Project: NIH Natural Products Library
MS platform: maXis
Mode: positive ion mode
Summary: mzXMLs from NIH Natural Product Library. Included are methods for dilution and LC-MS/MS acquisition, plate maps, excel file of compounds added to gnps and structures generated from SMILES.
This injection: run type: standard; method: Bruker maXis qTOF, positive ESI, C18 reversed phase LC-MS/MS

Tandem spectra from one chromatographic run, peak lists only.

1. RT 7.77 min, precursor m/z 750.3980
187.0760 / 101; 226.9547 / 101; 278.1444 / 111; 354.8342 / 96; 392.9726 / 160; 450.1507 / 98; 500.7029 / 98; 537.3954 / 98; 558.9309 / 105; 653.3187 / 160; 654.3176 / 180; 684.1496 / 98; 693.3474 / 321; 694.3643 / 109; 695.3675 / 148; 708.6769 / 96; 709.3782 / 999; 710.3866 / 582; 711.3865 / 406; 712.3812 / 340; 713.3893 / 152; 738.4472 / 103

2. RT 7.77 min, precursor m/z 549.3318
117.9609 / 832; 133.0665 / 696; 139.0762 / 893; 156.9525 / 681; 179.0755 / 666; 183.0619 / 560; 185.0913 / 651; 204.0275 / 802; 207.0849 / 802; 225.0751 / 999; 275.6968 / 726; 298.3581 / 862; 397.7492 / 605; 433.2685 / 590; 437.2755 / 923; 489.3050 / 560; 489.3446 / 711; 490.3236 / 696; 491.3411 / 832; 525.9579 / 635; 546.3730 / 605; 547.3713 / 605

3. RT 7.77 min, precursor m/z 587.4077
111.1176 / 251; 135.1189 / 226; 184.8937 / 251; 199.1642 / 207; 244.8499 / 333; 252.9635 / 195; 281.3034 / 270; 283.1725 / 201; 297.2527 / 251; 371.1769 / 220; 422.2409 / 232; 425.7121 / 232; 524.3479 / 214; 536.2413 / 189; 541.4805 / 283; 547.3411 / 195; 584.3370 / 339; 584.3992 / 251; 584.8599 / 258; 585.3461 / 295; 585.8615 / 270; 587.4110 / 999

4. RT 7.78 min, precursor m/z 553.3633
130.9889 / 240; 139.0806 / 266; 151.1157 / 279; 161.9512 / 246; 185.0940 / 305; 199.0996 / 279; 199.9205 / 279; 242.9197 / 246; 292.8256 / 272; 298.3573 / 246; 300.2870 / 253; 316.2698 / 311; 354.2047 / 318; 377.1790 / 266; 491.3290 / 253; 494.0714 / 305; 550.6265 / 999; 551.0446 / 324; 551.3463 / 720; 551.3942 / 292; 551.6163 / 246; 551.6535 / 500

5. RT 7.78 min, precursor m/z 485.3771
135.0819 / 238; 143.9388 / 208; 174.1243 / 166; 244.2616 / 357; 259.2509 / 71; 271.7192 / 131; 284.2655 / 184; 285.0345 / 262; 311.9592 / 202; 319.8335 / 71; 327.3591 / 238; 338.9803 / 285; 360.1969 / 101; 381.8123 / 244; 399.3107 / 184; 405.3228 / 238; 419.3667 / 190; 455.3381 / 190; 456.3324 / 440; 459.6761 / 107; 478.9832 / 226; 485.3805 / 999

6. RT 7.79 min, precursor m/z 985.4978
116.0545 / 302; 118.0539 / 90; 172.1153 / 432; 173.1158 / 71; 174.1112 / 68; 178.1791 / 97; 286.0722 / 74; 287.0420 / 77; 296.0153 / 84; 320.8772 / 69; 342.0212 / 75; 344.8022 / 68; 351.0838 / 75; 379.2227 / 74; 471.1074 / 999; 471.1693 / 96; 472.1129 / 252; 473.1042 / 735; 475.1059 / 77; 537.3765 / 106; 599.3743 / 77; 919.5759 / 68

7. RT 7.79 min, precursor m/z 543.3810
132.9621 / 135; 162.9431 / 168; 184.8808 / 180; 195.9360 / 146; 252.8718 / 138; 283.2664 / 150; 319.2927 / 176; 329.1044 / 161; 333.1208 / 153; 337.8599 / 157; 358.1487 / 157; 373.1621 / 157; 488.1215 / 142; 496.3967 / 202; 497.3743 / 183; 540.4137 / 187; 540.8787 / 138; 541.2444 / 146; 541.3370 / 146; 541.3900 / 397; 541.5362 / 142; 543.3890 / 999

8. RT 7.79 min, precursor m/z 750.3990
226.9488 / 151; 270.9521 / 97; 331.1548 / 99; 337.3589 / 103; 449.1332 / 113; 485.0570 / 119; 521.2035 / 111; 537.3853 / 113; 653.3267 / 125; 655.3210 / 165; 693.3443 / 232; 694.3599 / 202; 695.3479 / 260; 696.3355 / 123; 709.3772 / 999; 710.3837 / 521; 710.8192 / 103; 711.3817 / 668; 711.4767 / 206; 712.3849 / 258; 713.3576 / 139; 713.3712 / 133

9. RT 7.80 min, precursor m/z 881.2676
116.0526 / 229; 128.1446 / 212; 143.0161 / 55; 172.1156 / 999; 173.1164 / 93; 204.0939 / 62; 255.2318 / 62; 268.0314 / 55; 283.2747 / 68; 286.0356 / 108; 337.1175 / 62; 349.9471 / 56; 362.7964 / 56; 443.8591 / 59; 471.1071 / 852; 472.1053 / 226; 473.1032 / 760; 474.1093 / 175; 475.1023 / 179; 476.1141 / 85; 537.4045 / 64; 538.4071 / 84

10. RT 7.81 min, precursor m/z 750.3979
274.9437 / 85; 331.1615 / 89; 333.0719 / 150; 333.1533 / 89; 387.2168 / 131; 444.1779 / 85; 473.8351 / 85; 487.3827 / 87; 537.3835 / 106; 577.3419 / 91; 631.4346 / 106; 654.3649 / 89; 655.3019 / 100; 693.3568 / 250; 694.3510 / 142; 695.3434 / 214; 696.3484 / 89; 709.3793 / 999; 710.3768 / 537; 711.3795 / 656; 712.3824 / 607; 748.5845 / 89

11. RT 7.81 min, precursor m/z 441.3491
109.0668 / 264; 177.0835 / 188; 181.0491 / 162; 200.8558 / 183; 207.8777 / 249; 256.2691 / 233; 284.2754 / 208; 311.2844 / 162; 335.1215 / 101; 371.1729 / 198; 399.0083 / 137; 399.2508 / 162; 403.4854 / 122; 434.2590 / 147; 438.2873 / 208; 438.5039 / 167; 439.3504 / 193; 439.5131 / 177; 441.3473 / 999

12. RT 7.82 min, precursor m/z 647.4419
168.9370 / 818; 184.8882 / 530; 199.1388 / 802; 293.0570 / 727; 310.8281 / 530; 320.8699 / 560; 349.1210 / 636; 390.3137 / 757; 426.2048 / 787; 428.7520 / 605; 524.2291 / 621; 531.1924 / 530; 534.6154 / 575; 535.3218 / 999; 535.3565 / 590; 537.2693 / 545; 589.4025 / 772; 603.4300 / 802; 625.4921 / 545; 643.9189 / 560; 645.4192 / 590; 645.4388 / 530

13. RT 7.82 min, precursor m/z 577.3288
106.8459 / 205; 158.9582 / 210; 168.9344 / 285; 170.9374 / 235; 184.8882 / 215; 185.1101 / 210; 186.9507 / 250; 240.9592 / 999; 241.9588 / 215; 242.9704 / 245; 243.0871 / 265; 317.2543 / 245; 329.9026 / 215; 353.1152 / 210; 409.1337 / 205; 409.1571 / 500; 411.0765 / 290; 524.3431 / 235; 558.2909 / 245; 574.4121 / 220; 575.3602 / 275; 575.4166 / 290

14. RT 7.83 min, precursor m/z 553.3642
96.0309 / 304; 117.9594 / 531; 133.0882 / 359; 145.9634 / 328; 184.7879 / 351; 213.0139 / 297; 215.1338 / 421; 219.0576 / 367; 221.8442 / 281; 252.8682 / 281; 283.2726 / 273; 284.1476 / 320; 298.3561 / 429; 332.8987 / 281; 362.8263 / 351; 423.1815 / 343; 507.2808 / 460; 550.4505 / 359; 550.6423 / 796; 551.3431 / 351; 551.4285 / 632; 551.6338 / 999

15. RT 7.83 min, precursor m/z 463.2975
139.1532 / 398; 158.9630 / 469; 166.9817 / 449; 184.8826 / 449; 185.8988 / 479; 186.1133 / 387; 207.1693 / 326; 212.1636 / 265; 216.9886 / 408; 223.8527 / 571; 226.9454 / 530; 251.1525 / 377; 277.0994 / 479; 351.1738 / 510; 353.2159 / 235; 404.3370 / 265; 407.2438 / 326; 445.3065 / 245; 460.3541 / 438; 461.2641 / 367; 461.3197 / 469; 463.2997 / 999

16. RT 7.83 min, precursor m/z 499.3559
116.9490 / 168; 139.0733 / 213; 158.9652 / 567; 184.8912 / 382; 201.8610 / 275; 215.8848 / 230; 221.1422 / 157; 225.0365 / 152; 256.0558 / 219; 287.0166 / 185; 289.9170 / 219; 369.2118 / 152; 390.0184 / 241; 391.1985 / 230; 397.1137 / 157; 465.1922 / 185; 472.6699 / 270; 496.3516 / 253; 497.3310 / 213; 497.8115 / 219; 497.8426 / 314; 499.3586 / 999

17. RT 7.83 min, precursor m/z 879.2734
116.0535 / 169; 128.1457 / 180; 129.1443 / 79; 133.0652 / 85; 158.9609 / 174; 172.1148 / 515; 173.1187 / 129; 210.2487 / 89; 268.0228 / 89; 268.0417 / 85; 286.0379 / 207; 288.0570 / 74; 325.8264 / 79; 401.9593 / 82; 471.1063 / 999; 472.1020 / 234; 473.1033 / 770; 474.1028 / 160; 537.3903 / 227; 538.4084 / 92; 539.4153 / 85; 634.1677 / 79

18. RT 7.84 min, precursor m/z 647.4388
154.0830 / 121; 213.0720 / 146; 219.0988 / 139; 226.9484 / 139; 242.9220 / 157; 269.8781 / 154; 304.1493 / 176; 317.2505 / 143; 323.1661 / 117; 357.0040 / 132; 359.8677 / 139; 397.8399 / 172; 404.2450 / 139; 423.2020 / 132; 465.2480 / 157; 532.8032 / 176; 535.3254 / 124; 537.3887 / 168; 545.3817 / 117; 576.8867 / 179; 645.4348 / 128; 647.4417 / 999

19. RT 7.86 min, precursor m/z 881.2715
100.0231 / 175; 116.0568 / 248; 128.1455 / 151; 172.1141 / 475; 219.9569 / 131; 284.8122 / 140; 286.0261 / 140; 288.0311 / 137; 311.2946 / 131; 320.8553 / 207; 332.3941 / 140; 359.8790 / 172; 370.9731 / 151; 383.6846 / 134; 449.4024 / 172; 471.1051 / 970; 472.1150 / 437; 473.1037 / 999; 474.1150 / 192; 475.1094 / 175; 476.1141 / 245; 554.8672 / 146

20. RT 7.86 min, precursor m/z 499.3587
142.9993 / 818; 161.0833 / 654; 184.8909 / 999; 185.9015 / 872; 195.0924 / 890; 217.8485 / 708; 226.0497 / 545; 226.9576 / 763; 227.9599 / 618; 256.2214 / 545; 274.8081 / 490; 287.1481 / 690; 363.2017 / 763; 377.7468 / 563; 420.3366 / 708; 455.3118 / 581; 459.3425 / 745; 474.4283 / 400; 479.9019 / 418; 490.3526 / 854; 497.3223 / 818; 497.3852 / 599

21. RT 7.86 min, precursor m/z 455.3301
115.0348 / 129; 128.9556 / 137; 139.1109 / 165; 182.8961 / 161; 184.8934 / 149; 186.9042 / 141; 243.9098 / 133; 262.0686 / 20; 297.2934 / 110; 338.1667 / 102; 356.2296 / 129; 371.3719 / 74; 419.8756 / 125; 434.2170 / 82; 439.2248 / 59; 442.2248 / 145; 452.2464 / 121; 453.2840 / 121; 455.3322 / 999

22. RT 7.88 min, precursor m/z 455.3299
105.0716 / 225; 123.0909 / 172; 170.9842 / 91; 184.8934 / 143; 282.8642 / 196; 304.7002 / 115; 366.2922 / 134; 371.1727 / 186; 385.1794 / 163; 409.2788 / 115; 412.2719 / 115; 414.2909 / 129; 424.2058 / 201; 455.3340 / 999

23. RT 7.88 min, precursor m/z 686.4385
107.9725 / 573; 142.9398 / 692; 155.0357 / 533; 158.9534 / 559; 190.1453 / 866; 226.9515 / 719; 252.8809 / 586; 253.8947 / 692; 258.9495 / 599; 281.9444 / 586; 297.8772 / 586; 327.8126 / 599; 329.1726 / 559; 372.1549 / 573; 391.1908 / 559; 416.2905 / 639; 538.4044 / 546; 558.3705 / 706; 601.1729 / 559; 642.9340 / 546; 683.4410 / 906; 684.4427 / 999

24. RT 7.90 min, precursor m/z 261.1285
112.0784 / 929; 161.9738 / 116; 175.8539 / 976; 193.8795 / 766; 212.8803 / 906; 217.0737 / 744; 231.0506 / 929; 246.0719 / 999; 246.1063 / 952; 246.1327 / 999; 248.1306 / 883

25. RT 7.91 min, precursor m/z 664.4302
123.9404 / 57; 133.0813 / 66; 175.0999 / 67; 184.1392 / 55; 185.8907 / 61; 226.9485 / 62; 283.2668 / 61; 290.8837 / 59; 311.2959 / 266; 322.8049 / 57; 375.1867 / 66; 401.2534 / 55; 472.0818 / 63; 472.8129 / 61; 480.2554 / 63; 605.3672 / 58; 624.5513 / 55; 629.1058 / 69; 661.3627 / 78; 661.4949 / 136; 662.4958 / 160; 664.4354 / 999

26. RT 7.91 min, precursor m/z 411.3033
135.0008 / 474; 161.9915 / 293; 175.1078 / 212; 184.8935 / 414; 189.0163 / 404; 215.0288 / 373; 237.8893 / 232; 301.1454 / 262; 305.0356 / 50; 366.1856 / 313; 385.1833 / 343; 389.1700 / 313; 398.8530 / 303; 408.3532 / 494; 411.3058 / 999

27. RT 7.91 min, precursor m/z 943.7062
158.9637 / 270; 184.8839 / 488; 201.9290 / 287; 226.9517 / 425; 262.1460 / 264; 265.9613 / 465; 320.8768 / 264; 329.2542 / 385; 350.9491 / 253; 369.2120 / 264; 537.3938 / 568; 565.6320 / 258; 569.3729 / 316; 609.6253 / 327; 631.8294 / 270; 651.4047 / 258; 701.4518 / 281; 719.4570 / 700; 777.4790 / 264; 831.6152 / 505; 832.6085 / 339; 943.7167 / 999

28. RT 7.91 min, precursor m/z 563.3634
135.0054 / 220; 158.9634 / 188; 159.0764 / 267; 167.0641 / 220; 175.0683 / 225; 179.0728 / 183; 182.1057 / 206; 197.0810 / 361; 239.0881 / 192; 252.8746 / 235; 282.2720 / 202; 283.2928 / 197; 318.8265 / 230; 391.2162 / 281; 396.1705 / 216; 398.8451 / 258; 402.8298 / 211; 448.2810 / 310; 451.2415 / 235; 452.0097 / 206; 543.7053 / 188; 561.3946 / 999

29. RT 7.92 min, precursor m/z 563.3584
98.0347 / 460; 121.0548 / 417; 143.9053 / 382; 151.0770 / 704; 158.9697 / 478; 161.0633 / 382; 179.0715 / 721; 182.1139 / 374; 184.8844 / 417; 197.0794 / 999; 198.0842 / 669; 255.0952 / 434; 282.2924 / 460; 298.3380 / 382; 401.2419 / 443; 404.7259 / 495; 415.0695 / 400; 422.2736 / 382; 479.3273 / 400; 501.3711 / 426; 504.3361 / 912; 561.3976 / 739

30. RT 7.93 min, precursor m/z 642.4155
133.0906 / 65; 158.9579 / 59; 176.1472 / 53; 181.0786 / 60; 191.0633 / 50; 226.9552 / 52; 255.2336 / 64; 279.1544 / 54; 283.2619 / 132; 285.1419 / 50; 294.0051 / 69; 302.1454 / 59; 321.1588 / 51; 371.1671 / 56; 416.1691 / 82; 473.2738 / 79; 475.3051 / 50; 502.2940 / 58; 608.9135 / 51; 639.4079 / 78; 640.4706 / 59; 642.4243 / 999

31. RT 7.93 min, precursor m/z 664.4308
107.0888 / 126; 133.0952 / 126; 184.8881 / 106; 270.8701 / 108; 283.2496 / 106; 309.2652 / 108; 379.3195 / 108; 394.7539 / 108; 464.1331 / 108; 495.2753 / 108; 537.4310 / 114; 541.3971 / 103; 589.3351 / 159; 619.1025 / 111; 620.3312 / 114; 620.3925 / 116; 643.0255 / 106; 646.5328 / 116; 661.3536 / 174; 661.5109 / 136; 662.3646 / 98; 664.4350 / 999

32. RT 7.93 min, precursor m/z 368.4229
100.9070 / 41; 111.1449 / 279; 114.8622 / 377; 118.9486 / 352; 140.1482 / 410; 144.9961 / 221; 147.0477 / 221; 159.1092 / 540; 165.1404 / 131; 184.8882 / 410; 227.7410 / 197; 241.0156 / 74; 255.2415 / 410; 282.2790 / 369; 283.2663 / 287; 290.9010 / 262; 306.1753 / 360; 338.3069 / 254; 368.4281 / 999

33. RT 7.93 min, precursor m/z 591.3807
139.0547 / 366; 147.1829 / 490; 185.8909 / 357; 220.1462 / 348; 230.2290 / 366; 240.9785 / 375; 253.8823 / 482; 281.2900 / 384; 282.2823 / 500; 349.1695 / 339; 373.1658 / 410; 389.2136 / 339; 441.0167 / 384; 479.2560 / 535; 479.2675 / 589; 545.3760 / 357; 547.3876 / 508; 554.3713 / 366; 588.4330 / 419; 589.3351 / 375; 589.4225 / 767; 591.3873 / 999

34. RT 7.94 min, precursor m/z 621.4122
109.0794 / 139; 126.0611 / 173; 175.1079 / 145; 186.9480 / 151; 189.9370 / 142; 226.9457 / 252; 240.9596 / 472; 244.9620 / 158; 265.9585 / 299; 308.0973 / 139; 310.3091 / 151; 353.8638 / 135; 371.1807 / 158; 407.2564 / 167; 431.7783 / 135; 577.3407 / 202; 578.3416 / 148; 579.3192 / 176; 612.4893 / 139; 617.4545 / 154; 619.4332 / 189; 621.4192 / 999

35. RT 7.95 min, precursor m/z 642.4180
123.0889 / 74; 159.0540 / 83; 226.9547 / 118; 233.9065 / 92; 283.2619 / 89; 283.2931 / 98; 284.2617 / 89; 359.3927 / 78; 365.1964 / 111; 416.3072 / 76; 453.3017 / 98; 472.2856 / 81; 532.2802 / 76; 559.4345 / 127; 569.7772 / 92; 584.3894 / 94; 604.9811 / 81; 639.4108 / 174; 639.4673 / 87; 640.3965 / 85; 640.5925 / 89; 642.4265 / 999

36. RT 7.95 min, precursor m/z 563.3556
133.0723 / 477; 151.0812 / 467; 163.1133 / 458; 179.0744 / 412; 193.0907 / 440; 220.1403 / 577; 221.0833 / 486; 226.9588 / 440; 236.0849 / 431; 242.1571 / 495; 250.1761 / 403; 259.9949 / 412; 293.1696 / 486; 343.1337 / 467; 391.2286 / 559; 448.2726 / 458; 451.2339 / 467; 500.3623 / 477; 507.9301 / 495; 560.3967 / 541; 560.9655 / 431; 561.3977 / 999

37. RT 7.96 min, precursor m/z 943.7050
181.1028 / 678; 209.1222 / 666; 215.7973 / 654; 287.1351 / 594; 303.1253 / 523; 329.2394 / 559; 374.2201 / 678; 376.3214 / 559; 393.0909 / 630; 502.3476 / 511; 504.7951 / 500; 564.4214 / 559; 589.3580 / 535; 631.4449 / 654; 702.4688 / 523; 719.4764 / 999; 791.4661 / 559; 799.3694 / 559; 831.5963 / 963; 831.7316 / 523; 908.8040 / 535; 941.7668 / 547

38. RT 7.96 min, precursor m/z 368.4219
99.0641 / 150; 111.0442 / 158; 124.9352 / 77; 142.1534 / 185; 157.8439 / 19; 181.0492 / 197; 184.8855 / 243; 221.0774 / 127; 222.7437 / 154; 281.1432 / 143; 283.0152 / 120; 310.3127 / 139; 313.1978 / 108; 319.1183 / 73; 324.1512 / 93; 328.1554 / 96; 368.4258 / 999

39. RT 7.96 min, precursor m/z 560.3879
119.8534 / 404; 122.0928 / 575; 172.1183 / 515; 176.1129 / 464; 179.0661 / 484; 184.8950 / 424; 218.1162 / 525; 237.1407 / 474; 239.1006 / 716; 252.1285 / 474; 281.2901 / 444; 291.1489 / 444; 334.1263 / 484; 349.9100 / 474; 370.1347 / 444; 439.3381 / 434; 446.2489 / 616; 500.3956 / 414; 500.4535 / 444; 502.3059 / 414; 525.8484 / 424; 558.3824 / 999

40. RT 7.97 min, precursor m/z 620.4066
133.0791 / 58; 158.1365 / 63; 219.1814 / 49; 240.9605 / 76; 309.3129 / 52; 313.3243 / 63; 364.2952 / 51; 376.1821 / 55; 410.2821 / 51; 411.1381 / 54; 467.7889 / 55; 495.3193 / 59; 499.3806 / 61; 558.4619 / 59; 612.8188 / 57; 616.5664 / 50; 617.3533 / 71; 617.4604 / 68; 618.3187 / 54; 618.4711 / 63; 618.6119 / 59; 620.4105 / 999

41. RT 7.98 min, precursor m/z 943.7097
129.9884 / 92; 209.1652 / 104; 229.1426 / 121; 263.0879 / 119; 283.0417 / 87; 285.1148 / 92; 297.1187 / 87; 329.2557 / 107; 330.2460 / 109; 385.2498 / 98; 387.3034 / 98; 461.3114 / 115; 532.9092 / 107; 561.4271 / 100; 592.5666 / 100; 719.4711 / 136; 720.4734 / 141; 831.1971 / 145; 831.5923 / 266; 833.6154 / 130; 918.3019 / 104; 943.7212 / 999

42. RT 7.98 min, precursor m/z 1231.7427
219.1711 / 248; 220.1047 / 147; 318.7555 / 170; 329.2449 / 131; 361.1453 / 142; 584.3300 / 150; 786.9253 / 128; 900.4526 / 134; 1065.3556 / 134; 1117.6204 / 192; 1118.6265 / 167; 1119.6237 / 164; 1120.6401 / 203; 1129.7037 / 181; 1156.6646 / 186; 1156.7335 / 173; 1157.6854 / 999; 1158.6947 / 609; 1159.7023 / 429; 1175.6981 / 142; 1176.6852 / 170; 1214.7576 / 164

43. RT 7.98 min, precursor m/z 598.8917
165.0508 / 596; 195.0926 / 761; 225.1120 / 924; 260.1134 / 731; 283.2627 / 641; 284.2619 / 611; 296.0253 / 731; 305.1729 / 761; 311.2792 / 596; 316.0642 / 567; 329.2504 / 745; 352.8421 / 537; 363.2024 / 641; 365.2311 / 999; 366.2466 / 820; 371.1613 / 656; 429.0940 / 596; 438.1538 / 671; 531.1372 / 537; 555.3320 / 596; 562.0970 / 790; 569.2353 / 611

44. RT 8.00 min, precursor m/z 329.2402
122.9960 / 796; 133.9299 / 508; 164.9919 / 186; 165.1633 / 576; 213.1186 / 711; 232.8482 / 779; 237.1256 / 677; 240.2745 / 762; 275.1582 / 423; 283.1288 / 525; 283.1522 / 542; 284.1578 / 711; 285.1283 / 880; 286.1475 / 440; 302.1659 / 711; 302.1901 / 271; 302.2351 / 999; 311.1263 / 372; 326.3657 / 694

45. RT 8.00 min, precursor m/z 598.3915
129.9868 / 69; 133.0836 / 72; 144.0743 / 85; 147.0717 / 65; 214.9851 / 71; 227.1674 / 77; 228.9679 / 63; 242.8497 / 98; 289.1281 / 63; 311.3054 / 63; 340.3628 / 86; 365.0895 / 74; 365.2227 / 65; 412.2459 / 80; 412.2801 / 86; 423.3905 / 69; 467.3327 / 63; 475.3698 / 78; 581.9461 / 69; 595.4431 / 65; 596.3624 / 86; 598.3993 / 999

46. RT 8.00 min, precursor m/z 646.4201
153.9670 / 717; 190.2140 / 540; 201.0729 / 705; 213.0721 / 588; 243.9380 / 599; 244.1350 / 623; 280.1593 / 999; 285.8109 / 529; 305.1868 / 658; 323.1949 / 576; 333.2040 / 681; 342.6502 / 540; 378.1688 / 529; 379.2107 / 529; 474.2825 / 552; 535.3276 / 576; 576.3851 / 564; 581.2837 / 517; 587.4315 / 623; 642.9331 / 623; 643.4489 / 705; 644.3732 / 588

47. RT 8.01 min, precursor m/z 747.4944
141.0047 / 133; 147.1200 / 130; 159.0788 / 178; 169.0663 / 133; 184.8927 / 205; 188.0722 / 148; 205.0812 / 215; 251.0862 / 248; 269.0985 / 128; 294.8929 / 135; 310.1090 / 155; 476.0991 / 148; 477.3190 / 153; 628.7365 / 138; 631.4293 / 140; 635.3748 / 133; 653.3097 / 160; 664.9152 / 138; 709.3861 / 999; 710.3765 / 413; 711.3787 / 188; 747.4980 / 423

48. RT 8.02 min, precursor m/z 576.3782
100.8529 / 56; 133.0881 / 48; 144.0723 / 56; 177.1150 / 47; 189.1640 / 55; 240.9555 / 69; 241.1574 / 58; 242.9968 / 46; 281.2763 / 46; 290.2491 / 45; 377.2209 / 51; 382.2513 / 50; 409.6813 / 59; 493.8803 / 45; 499.2112 / 46; 571.3309 / 44; 573.3212 / 61; 573.3929 / 83; 573.4293 / 69; 574.1888 / 54; 574.4249 / 45; 576.3865 / 999

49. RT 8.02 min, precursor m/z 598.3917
123.9403 / 206; 129.9883 / 164; 133.0858 / 168; 151.1521 / 222; 158.9608 / 168; 174.9365 / 164; 184.8934 / 201; 196.9762 / 180; 222.1140 / 201; 246.1030 / 160; 260.9582 / 160; 283.2719 / 189; 308.1946 / 210; 437.3497 / 176; 495.2524 / 189; 506.3410 / 180; 552.3478 / 231; 553.8972 / 256; 571.3927 / 168; 595.3735 / 172; 596.4144 / 164; 598.3983 / 999

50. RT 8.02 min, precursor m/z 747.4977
159.0838 / 99; 187.0718 / 115; 223.0919 / 113; 233.0831 / 253; 251.0889 / 233; 252.8791 / 146; 276.2022 / 115; 330.3073 / 103; 333.0684 / 142; 457.2291 / 105; 490.9037 / 120; 526.2858 / 109; 580.2712 / 111; 664.4221 / 103; 688.4795 / 140; 693.3524 / 172; 694.3450 / 122; 709.3825 / 999; 710.0115 / 101; 710.3890 / 486; 711.3700 / 257; 747.5057 / 401

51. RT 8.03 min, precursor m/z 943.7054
171.2054 / 520; 174.9418 / 773; 265.9569 / 533; 279.0908 / 706; 306.9345 / 533; 325.9197 / 533; 330.2458 / 520; 345.2231 / 533; 354.8186 / 680; 374.8858 / 653; 465.2323 / 586; 503.8914 / 559; 640.2164 / 826; 658.8470 / 666; 719.4785 / 999; 720.4702 / 852; 819.4807 / 653; 832.6057 / 759; 833.6140 / 599; 857.5381 / 533; 884.6652 / 706; 919.2846 / 599

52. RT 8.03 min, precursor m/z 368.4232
124.0977 / 40; 184.8934 / 317; 214.0463 / 219; 238.2608 / 156; 274.2278 / 143; 284.3053 / 174; 324.3299 / 424; 325.3187 / 174; 335.0774 / 183; 339.1410 / 165; 368.4246 / 999

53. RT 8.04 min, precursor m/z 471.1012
116.0253 / 97; 116.0525 / 467; 118.0471 / 68; 125.0582 / 151; 126.8509 / 74; 130.9909 / 81; 133.9828 / 79; 135.0400 / 75; 155.1074 / 106; 165.0863 / 81; 171.0647 / 192; 172.1158 / 999; 173.1202 / 135; 176.0993 / 91; 204.0919 / 77; 250.1112 / 70; 268.0370 / 79; 286.0442 / 77; 334.1634 / 70; 362.2150 / 77; 469.4040 / 74; 469.4589 / 70

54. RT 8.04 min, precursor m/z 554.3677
105.0389 / 65; 174.1345 / 65; 184.8852 / 61; 199.1273 / 60; 226.1275 / 86; 226.9483 / 53; 247.0218 / 62; 269.1819 / 60; 272.9832 / 56; 299.3662 / 55; 311.2488 / 60; 313.1776 / 65; 354.4324 / 55; 357.1505 / 62; 391.2788 / 158; 486.1217 / 57; 501.3434 / 59; 551.3276 / 57; 551.6310 / 86; 552.3754 / 68; 552.6320 / 115; 554.3727 / 999

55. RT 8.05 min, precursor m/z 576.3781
119.9621 / 89; 129.9883 / 96; 154.8919 / 141; 168.1074 / 119; 177.0120 / 91; 177.1150 / 96; 225.1140 / 91; 225.9150 / 87; 321.1261 / 87; 371.1417 / 144; 371.1762 / 114; 379.3304 / 98; 412.3645 / 119; 532.3620 / 91; 536.3094 / 89; 539.3049 / 91; 573.3288 / 128; 573.4208 / 144; 573.5297 / 164; 574.3489 / 107; 574.4371 / 105; 576.3867 / 999

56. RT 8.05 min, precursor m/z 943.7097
158.9683 / 166; 217.1087 / 139; 226.9393 / 217; 265.9654 / 146; 307.1053 / 149; 365.0625 / 149; 367.1685 / 146; 463.0438 / 149; 465.2048 / 152; 467.1687 / 146; 477.3023 / 146; 503.8599 / 159; 584.3823 / 159; 701.4682 / 186; 719.4767 / 288; 719.5159 / 146; 831.5960 / 484; 831.6954 / 149; 832.6382 / 152; 833.5983 / 142; 907.2549 / 149; 943.7172 / 999

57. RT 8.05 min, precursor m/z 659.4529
116.0532 / 644; 116.9619 / 789; 172.1076 / 618; 234.1222 / 854; 244.1243 / 644; 269.1490 / 933; 269.2505 / 683; 307.2030 / 644; 334.1317 / 880; 353.2050 / 578; 375.2133 / 578; 377.2178 / 697; 381.2860 / 578; 417.2703 / 789; 436.2223 / 604; 445.2763 / 604; 541.4239 / 618; 581.3887 / 631; 599.4350 / 999; 601.4691 / 591; 642.6256 / 618; 656.9732 / 854

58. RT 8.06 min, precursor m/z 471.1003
116.0517 / 295; 117.0525 / 140; 137.1018 / 175; 150.1653 / 140; 150.8734 / 136; 156.9872 / 136; 162.9531 / 136; 172.1141 / 999; 173.1140 / 146; 186.0075 / 149; 200.9460 / 195; 204.0850 / 165; 218.0779 / 149; 268.0373 / 146; 269.0321 / 162; 306.1295 / 156; 362.2281 / 136; 383.1782 / 211; 384.1606 / 146; 427.3148 / 146; 428.2122 / 159; 429.2837 / 149

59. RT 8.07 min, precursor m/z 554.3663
117.9608 / 110; 122.0685 / 110; 132.0799 / 110; 158.9635 / 98; 184.9449 / 120; 211.9464 / 100; 225.1949 / 100; 320.8734 / 115; 332.9243 / 98; 335.2016 / 95; 346.9413 / 113; 377.2173 / 127; 380.0290 / 100; 385.1951 / 110; 391.2657 / 220; 409.2507 / 93; 413.2608 / 108; 441.3091 / 95; 479.1962 / 93; 551.6353 / 189; 552.3958 / 220; 554.3724 / 999

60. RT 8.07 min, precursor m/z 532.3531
143.0089 / 103; 146.9124 / 74; 171.0571 / 91; 184.8854 / 87; 197.9749 / 76; 214.1193 / 111; 263.0653 / 97; 271.9093 / 83; 312.3246 / 97; 361.2058 / 76; 372.1244 / 83; 377.2367 / 116; 382.1387 / 95; 385.1756 / 107; 474.3853 / 76; 482.4170 / 103; 495.3004 / 326; 495.3813 / 85; 496.3332 / 83; 529.3726 / 83; 529.4172 / 83; 532.3588 / 999

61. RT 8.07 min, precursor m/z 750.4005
129.9952 / 106; 161.0556 / 117; 205.0911 / 123; 243.9395 / 106; 270.1039 / 179; 360.3250 / 100; 413.2645 / 115; 447.1542 / 136; 598.4094 / 106; 631.4276 / 180; 653.2961 / 104; 688.4559 / 136; 693.3499 / 275; 694.3433 / 167; 694.3613 / 154; 695.3542 / 132; 709.3782 / 999; 710.3801 / 311; 711.3857 / 480; 712.3943 / 229; 747.4974 / 177; 748.5173 / 162

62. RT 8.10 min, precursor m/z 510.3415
116.0482 / 192; 119.0289 / 119; 119.0918 / 151; 122.0987 / 467; 123.0940 / 319; 144.0771 / 135; 149.0262 / 189; 172.1208 / 111; 189.0218 / 108; 193.1016 / 143; 203.0250 / 113; 239.1619 / 111; 331.1435 / 143; 357.1583 / 108; 361.3305 / 95; 379.3114 / 95; 408.3653 / 105; 414.2707 / 100; 470.3148 / 122; 481.2460 / 113; 508.3393 / 103; 510.3444 / 999

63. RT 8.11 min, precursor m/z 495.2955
149.0259 / 178; 150.0164 / 153; 159.0286 / 171; 185.1126 / 153; 221.0563 / 200; 241.0492 / 153; 261.7786 / 145; 301.1493 / 120; 305.1657 / 131; 328.0070 / 116; 336.7992 / 116; 340.1679 / 167; 343.1257 / 142; 357.1580 / 138; 383.2791 / 134; 407.9307 / 149; 417.9202 / 167; 427.3020 / 207; 437.2414 / 131; 442.6559 / 134; 493.3079 / 323; 495.3023 / 999
